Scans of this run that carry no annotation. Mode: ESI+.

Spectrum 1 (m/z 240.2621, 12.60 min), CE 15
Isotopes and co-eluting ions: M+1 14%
strong (>30%): 240.2624
medium (5-30%): 110.0625 121.0496 130.0730 138.9503 140.9488 140.9661 158.0736 164.0535 164.0989 175.0326 175.0466 186.0383 226.9957 228.1710
weak (<5%): 128.9122 159.9492

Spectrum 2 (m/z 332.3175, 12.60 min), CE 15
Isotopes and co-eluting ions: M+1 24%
strong (>30%): 240.2624 332.3172
medium (5-30%): 91.0566 241.2640

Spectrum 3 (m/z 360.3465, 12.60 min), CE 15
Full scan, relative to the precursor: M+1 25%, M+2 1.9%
strong (>30%): 268.2886 360.3455
medium (5-30%): 91.0566 119.0864 268.2979 269.2958
weak (<5%): 147.0779 179.0663 212.9993 275.1405 280.2208

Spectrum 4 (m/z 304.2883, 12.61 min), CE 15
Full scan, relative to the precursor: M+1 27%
strong (>30%): 212.2332 304.2871
medium (5-30%): 57.9195 84.0858 91.0564 170.0341 182.9164 193.1320 212.8492 213.2341 268.2283
weak (<5%): 92.0609 126.0902 149.0963 164.8640 180.1507 183.0900 185.9078 192.0244 195.0732 204.1350 231.1044

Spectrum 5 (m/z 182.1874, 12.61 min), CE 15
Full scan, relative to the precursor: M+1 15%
strong (>30%): 82.0660 83.0868 103.0563 117.0568 166.0634

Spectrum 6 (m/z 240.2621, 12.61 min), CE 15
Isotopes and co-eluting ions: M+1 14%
strong (>30%): 222.0103 240.2644
medium (5-30%): 58.0694 84.0838 102.9282 105.0705 108.0848 135.0927 159.0860 162.1244 166.1681 180.1741 185.1969 195.1446 196.0880 224.1041 225.1183

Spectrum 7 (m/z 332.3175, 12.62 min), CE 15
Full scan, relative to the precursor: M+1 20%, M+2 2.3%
strong (>30%): 240.2613 332.3177
medium (5-30%): 91.0566 241.2659

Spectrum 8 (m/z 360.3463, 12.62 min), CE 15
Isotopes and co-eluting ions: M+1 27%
strong (>30%): 91.0567 268.2910 360.3465
medium (5-30%): 67.0134 102.0585 269.2959
weak (<5%): 91.8582 172.1655 275.1466 292.3197 317.2827 327.1169 335.7253

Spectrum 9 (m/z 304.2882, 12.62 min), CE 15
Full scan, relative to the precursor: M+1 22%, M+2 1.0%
strong (>30%): 91.0571 212.2318 304.2897
medium (5-30%): 129.0304 213.2353
weak (<5%): 58.0682 137.0725 169.0826 252.1305

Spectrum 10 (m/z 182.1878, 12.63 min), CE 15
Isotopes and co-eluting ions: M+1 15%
strong (>30%): 72.0583 98.9857 104.0706 140.0857 142.9659 147.0457 170.0715 178.9468

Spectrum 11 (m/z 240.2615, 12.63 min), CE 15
strong (>30%): 113.0731 240.2634
medium (5-30%): 65.0965 94.0455 95.0857 107.0749 132.0439 143.0818 144.9149 149.1336 158.0739 171.1122 181.0980 188.0877 198.0423 208.0840 222.0836 232.9046

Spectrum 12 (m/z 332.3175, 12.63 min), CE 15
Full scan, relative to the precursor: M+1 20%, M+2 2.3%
strong (>30%): 240.2625 332.3177
medium (5-30%): 91.0570 241.2664
weak (<5%): 92.0594

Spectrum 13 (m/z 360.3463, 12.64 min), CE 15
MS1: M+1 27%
strong (>30%): 268.2906 360.3478
medium (5-30%): 91.0565 269.2930 269.2982
weak (<5%): 144.0705 265.8147 272.2481 280.8642

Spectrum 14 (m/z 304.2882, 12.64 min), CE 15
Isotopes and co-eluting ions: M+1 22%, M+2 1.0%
strong (>30%): 91.0571 304.2892
medium (5-30%): 58.0694 105.0730 136.0473 212.2308 212.2377 213.2353
weak (<5%): 103.0829 108.0905 138.9509 146.0261 148.0879 157.9670 160.0861 170.0259 189.1619 214.1789 214.2397 259.1000 270.9560 287.0290

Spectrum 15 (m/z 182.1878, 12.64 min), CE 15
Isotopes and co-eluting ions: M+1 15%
strong (>30%): 86.0999 93.0585 106.0678 163.0870 182.1863
medium (5-30%): 148.0743

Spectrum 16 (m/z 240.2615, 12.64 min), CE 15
strong (>30%): 85.0700 223.9958 240.2635
medium (5-30%): 141.0105 142.0663 162.0658 165.0486 182.0647 182.9614 200.1393 200.9315 206.0798 210.1172

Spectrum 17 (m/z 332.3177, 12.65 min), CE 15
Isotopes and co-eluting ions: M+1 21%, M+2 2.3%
strong (>30%): 240.2620 332.3174
medium (5-30%): 91.0566 241.2654
weak (<5%): 92.0601

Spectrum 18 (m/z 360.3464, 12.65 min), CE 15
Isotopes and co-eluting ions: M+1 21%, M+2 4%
strong (>30%): 268.2922 360.3470
medium (5-30%): 91.0572
weak (<5%): 121.8428 178.0563 212.2340 237.1361 258.8744 269.2909 269.3013 290.0046 298.1055 303.1254 339.2347 343.1526

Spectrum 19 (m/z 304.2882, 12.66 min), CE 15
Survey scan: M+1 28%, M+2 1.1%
strong (>30%): 91.0564 212.2313 304.2881
medium (5-30%): 58.0696 94.0576 145.1018 212.0172 213.2373
weak (<5%): 113.0354 122.0616 168.8671 170.0245 187.0928 189.1634 198.7937 214.2393 226.9453 244.9048 245.1434 268.1241 290.1596 295.8649

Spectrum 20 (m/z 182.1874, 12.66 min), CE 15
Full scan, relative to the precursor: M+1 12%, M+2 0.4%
strong (>30%): 165.0291 166.1048 168.0932 182.1864

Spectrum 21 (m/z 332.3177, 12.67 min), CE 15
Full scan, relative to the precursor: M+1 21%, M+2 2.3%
strong (>30%): 240.2617 332.3170
medium (5-30%): 91.0568 241.2650

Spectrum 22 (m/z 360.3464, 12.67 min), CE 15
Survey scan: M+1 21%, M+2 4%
strong (>30%): 268.2899 360.3466
medium (5-30%): 91.0565 269.2910
weak (<5%): 203.1494 280.8648 321.8830

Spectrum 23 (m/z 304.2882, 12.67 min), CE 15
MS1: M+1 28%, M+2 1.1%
strong (>30%): 91.0573 212.2284 304.2864
medium (5-30%): 92.0601 93.0623 147.0773 163.0641 176.0913 198.2373 212.2353 213.2333 216.1293 229.1278 252.1164 256.1193 260.1318 269.1817 282.0927 288.2651
weak (<5%): 96.0643 176.0211 289.1812

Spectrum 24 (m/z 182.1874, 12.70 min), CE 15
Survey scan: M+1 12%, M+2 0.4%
strong (>30%): 81.0732 100.1153 150.0355

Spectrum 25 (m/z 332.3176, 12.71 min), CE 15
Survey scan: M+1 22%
strong (>30%): 240.2621 332.3174
medium (5-30%): 91.0567 241.2657

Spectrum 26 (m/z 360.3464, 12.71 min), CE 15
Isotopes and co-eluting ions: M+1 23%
strong (>30%): 268.2908 360.3479
medium (5-30%): 91.0565 269.2997 342.8362
weak (<5%): 65.0433 92.0602 135.0431 145.0739 178.0859 179.1548 197.1232 203.0623 245.1268 252.1743 301.1158 325.3559

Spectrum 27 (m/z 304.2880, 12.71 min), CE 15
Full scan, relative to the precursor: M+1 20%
strong (>30%): 91.0569 212.2326 304.2873
medium (5-30%): 58.0688 92.0586 92.0618 213.2338
weak (<5%): 70.0688 206.1130 263.1182 268.9418 302.3144

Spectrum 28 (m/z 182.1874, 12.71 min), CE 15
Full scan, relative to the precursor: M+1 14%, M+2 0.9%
strong (>30%): 148.0733 148.0827 168.0483 182.1892

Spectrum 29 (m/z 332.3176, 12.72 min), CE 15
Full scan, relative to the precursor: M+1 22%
strong (>30%): 240.2618 332.3178
medium (5-30%): 91.0566 241.2637

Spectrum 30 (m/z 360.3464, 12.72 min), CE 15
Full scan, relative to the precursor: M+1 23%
strong (>30%): 268.2913 360.3473
medium (5-30%): 91.0564 269.2948
weak (<5%): 109.1028 217.0542 318.2607 353.3309

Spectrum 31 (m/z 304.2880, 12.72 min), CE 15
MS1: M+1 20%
strong (>30%): 91.0574 212.2315 304.2892
medium (5-30%): 199.1088 301.1731
weak (<5%): 92.0587 117.0602 121.0656 121.1025 148.1024 156.0198 166.9242 178.9613 201.0586 203.9223 213.2342 225.9304 228.0871 284.9897 289.2242 290.2122 301.9705

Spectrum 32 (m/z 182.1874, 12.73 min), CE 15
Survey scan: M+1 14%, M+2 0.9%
strong (>30%): 80.0531 82.0660 100.0778 104.1096 109.0861 128.0501 167.0598 168.0658 182.1867

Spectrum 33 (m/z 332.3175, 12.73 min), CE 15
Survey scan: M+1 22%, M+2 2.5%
strong (>30%): 240.2620 332.3173
medium (5-30%): 91.0571 241.2648
weak (<5%): 269.7755

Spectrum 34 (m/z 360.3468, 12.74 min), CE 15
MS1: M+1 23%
strong (>30%): 360.3473
medium (5-30%): 268.2885 268.2953
weak (<5%): 91.0570 134.0966 178.0921 192.0388 212.2304 224.9461 256.2496 261.8170 268.8762 269.2948 269.3028 270.2361 270.3043 314.9373 315.3780 332.2719 336.9105 342.2311 344.2455

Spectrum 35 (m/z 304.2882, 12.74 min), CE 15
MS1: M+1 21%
strong (>30%): 212.2327 304.2887
medium (5-30%): 91.0559 92.0613 213.2316 242.2255
weak (<5%): 58.0680 58.0707 65.0433 107.0492 113.0424 120.0660 132.0703 138.1321 198.9168 213.1303 213.2361 214.2398 218.1073 220.1260 271.1898 290.1969

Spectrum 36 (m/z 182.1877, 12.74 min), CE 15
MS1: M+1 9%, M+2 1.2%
strong (>30%): 96.0653 97.0668 100.1157 110.0494 134.0152 165.0657 168.0411 170.8691 182.1846

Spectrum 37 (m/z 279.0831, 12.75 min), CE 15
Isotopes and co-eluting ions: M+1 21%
strong (>30%): 187.8777 201.0439 279.0837
medium (5-30%): 123.0025 129.0678 133.0225 149.0269 154.0779 169.0632 170.0239 170.1357 171.0339 173.0467 173.0526 175.0550 183.0362 200.9005 223.1212 231.7651 239.0804
weak (<5%): 164.1159 187.0922

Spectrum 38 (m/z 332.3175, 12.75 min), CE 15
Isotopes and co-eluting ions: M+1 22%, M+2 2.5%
strong (>30%): 240.2623 332.3181
medium (5-30%): 91.0567 241.2649

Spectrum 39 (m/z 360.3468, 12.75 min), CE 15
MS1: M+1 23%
strong (>30%): 268.2914 360.3470
medium (5-30%): 91.0570 269.2921 269.3015
weak (<5%): 65.0401 67.0577 104.0738 133.0876 140.8998 152.0696 159.1169 271.1457 303.1719

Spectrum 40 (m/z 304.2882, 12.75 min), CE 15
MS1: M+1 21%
strong (>30%): 91.0572 212.2330 304.2889
medium (5-30%): 92.0616 272.1599 286.2269
weak (<5%): 109.0674 213.2396

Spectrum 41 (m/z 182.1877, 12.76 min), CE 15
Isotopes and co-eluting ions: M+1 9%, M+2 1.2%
strong (>30%): 122.0971 182.1879
medium (5-30%): 83.0887 93.0548 98.9875 100.1114 122.0114

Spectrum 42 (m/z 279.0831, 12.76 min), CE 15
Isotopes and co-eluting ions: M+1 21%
strong (>30%): 173.0479 201.0424
medium (5-30%): 95.0087 99.0481 120.9421 130.0752 146.0617 146.9956 154.0768 164.1095 166.0893 171.0315 173.0556 178.0879 178.9615 200.9002 200.9885 202.0462 234.1537 262.1295 264.1666 279.0796

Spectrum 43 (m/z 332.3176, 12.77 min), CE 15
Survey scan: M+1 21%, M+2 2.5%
strong (>30%): 240.2619 332.3181
medium (5-30%): 91.0563 241.2636
weak (<5%): 66.9147 126.0975 241.2574

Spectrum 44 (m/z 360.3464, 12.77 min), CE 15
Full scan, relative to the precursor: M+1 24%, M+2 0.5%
strong (>30%): 268.2917 360.3475
medium (5-30%): 91.0568 269.2953
weak (<5%): 65.0419 109.1028 252.2275 254.2406 259.0777 269.2897 285.7692 302.1377 315.3281 318.2042 321.8458 351.4072

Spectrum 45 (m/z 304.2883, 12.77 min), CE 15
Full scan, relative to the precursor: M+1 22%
strong (>30%): 91.0563 212.2328 304.2885
medium (5-30%): 77.0411 88.0801 159.0729 198.9144 208.1001 213.2342 245.0910 265.8568 286.2048
weak (<5%): 71.0773 149.0606 157.1630

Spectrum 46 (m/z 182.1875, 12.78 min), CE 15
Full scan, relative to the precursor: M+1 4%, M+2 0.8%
strong (>30%): 92.0707 96.0841 98.9861 106.0687 165.0666
medium (5-30%): 51.9219 96.0682 100.1144 122.9570 125.0037 142.0521 152.0397 168.0681

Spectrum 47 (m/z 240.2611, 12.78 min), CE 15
strong (>30%): 99.0941 128.0650 185.1373 186.0875 188.1029 201.0988
medium (5-30%): 117.0743 128.0147 130.9675 152.1426 181.9384 187.0892 197.0793 197.0895 198.0983 226.1187

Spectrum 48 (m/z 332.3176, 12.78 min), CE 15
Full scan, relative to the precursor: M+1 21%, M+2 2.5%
strong (>30%): 240.2618 332.3172
medium (5-30%): 91.0569 241.2669
weak (<5%): 92.0612 241.2611

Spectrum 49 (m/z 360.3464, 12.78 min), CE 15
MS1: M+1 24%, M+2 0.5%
strong (>30%): 360.3470
medium (5-30%): 91.0561 268.2915
weak (<5%): 72.0863 123.0486 164.0928 172.0883 206.1150 226.2110 242.8863 250.1152 269.2962 271.2381 299.0773 302.2631 329.9289

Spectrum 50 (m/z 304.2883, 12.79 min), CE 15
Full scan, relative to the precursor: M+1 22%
strong (>30%): 91.0569 212.2309 304.2875
medium (5-30%): 213.2382 257.1851
weak (<5%): 88.9495 92.0585 99.0450 117.0709 136.1154 149.0750 159.0619 205.1261 214.8821 215.2423 223.0813 224.0845 226.9210 247.1030 261.9105 288.1974 290.0608

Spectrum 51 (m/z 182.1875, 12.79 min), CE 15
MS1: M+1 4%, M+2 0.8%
strong (>30%): 86.1005 94.0658 182.1851
medium (5-30%): 123.0944 165.9655

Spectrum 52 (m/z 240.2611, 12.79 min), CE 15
strong (>30%): 240.2629
medium (5-30%): 111.0818 143.0688 172.0883 183.1106 196.0911 237.1295
weak (<5%): 84.0828 180.0654 188.0544 227.0827

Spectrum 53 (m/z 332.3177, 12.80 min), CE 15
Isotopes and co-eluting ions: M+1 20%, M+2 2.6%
strong (>30%): 240.2614 332.3170
medium (5-30%): 91.0564 241.2645
weak (<5%): 92.0598

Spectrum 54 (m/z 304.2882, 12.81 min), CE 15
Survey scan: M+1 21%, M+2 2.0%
strong (>30%): 91.0562 212.2327 304.2873
medium (5-30%): 151.9169 175.0886 213.2408 259.1527 290.2173
weak (<5%): 68.0529 84.0478 92.0572 134.0839 147.1828 152.0264 174.1015 193.1672 213.2309 273.1540 291.0822

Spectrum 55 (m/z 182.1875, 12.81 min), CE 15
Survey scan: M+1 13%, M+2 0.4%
strong (>30%): 93.0593 93.9787 97.9236 100.1119 125.0715 136.0723 155.0591 179.0647 182.1893

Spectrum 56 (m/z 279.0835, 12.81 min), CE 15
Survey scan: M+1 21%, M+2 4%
strong (>30%): 201.0414 279.0839
medium (5-30%): 91.0566 95.0076 102.0576 123.0003 128.0617 128.9821 138.9503 147.0910 171.0331 172.0361 173.0482 183.0314 191.1281 199.0278 202.0456 207.1110 209.0068 258.9522 264.1263 265.8013

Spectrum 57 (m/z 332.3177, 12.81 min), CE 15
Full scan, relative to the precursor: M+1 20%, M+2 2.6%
strong (>30%): 240.2618 332.3179
medium (5-30%): 91.0568 241.2639
weak (<5%): 125.8314

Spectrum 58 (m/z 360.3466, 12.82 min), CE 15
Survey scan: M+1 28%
strong (>30%): 268.2894 360.3470
medium (5-30%): 91.0575 269.2976 309.0907 354.3010
weak (<5%): 132.0584 178.1231 312.9223 325.2384 335.3421

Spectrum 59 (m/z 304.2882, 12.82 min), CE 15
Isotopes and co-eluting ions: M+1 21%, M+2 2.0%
strong (>30%): 91.0556 212.2327 304.2884
medium (5-30%): 89.0755 129.8797 145.1015 199.0914 199.1257 213.2368 224.9988 261.1103
weak (<5%): 124.0756 155.1529 160.0944 181.0495 201.0988 213.1602 247.1339 289.1776 290.1997

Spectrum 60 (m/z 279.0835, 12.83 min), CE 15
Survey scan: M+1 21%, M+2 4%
strong (>30%): 201.0439 279.0839
medium (5-30%): 107.0822 142.0720 154.0770 171.0553 173.0495 183.0349 195.0321 218.9115 243.9107
weak (<5%): 121.0280 170.0252 200.9061 219.0553

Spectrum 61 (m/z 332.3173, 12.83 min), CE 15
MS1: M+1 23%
strong (>30%): 240.2619 332.3171
medium (5-30%): 91.0569 241.2643

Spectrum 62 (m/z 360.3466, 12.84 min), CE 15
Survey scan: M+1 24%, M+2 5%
strong (>30%): 268.2911 360.3465
medium (5-30%): 91.0579
weak (<5%): 126.9169 151.0952 169.0741 202.0938 269.2963 270.1032 298.2378 327.2154 344.3162 352.4030 355.2350

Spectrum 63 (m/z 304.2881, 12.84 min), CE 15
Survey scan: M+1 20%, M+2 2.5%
strong (>30%): 91.0573 212.2331 304.2877
medium (5-30%): 58.0682 144.0821 175.8152 226.1327 247.1167
weak (<5%): 92.0558 93.0716 124.1031 154.0849 160.0861 168.1036 201.0090 213.2397 228.1871 242.1025 276.0606 296.3422

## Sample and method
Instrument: Waters SYNAPT G2-S
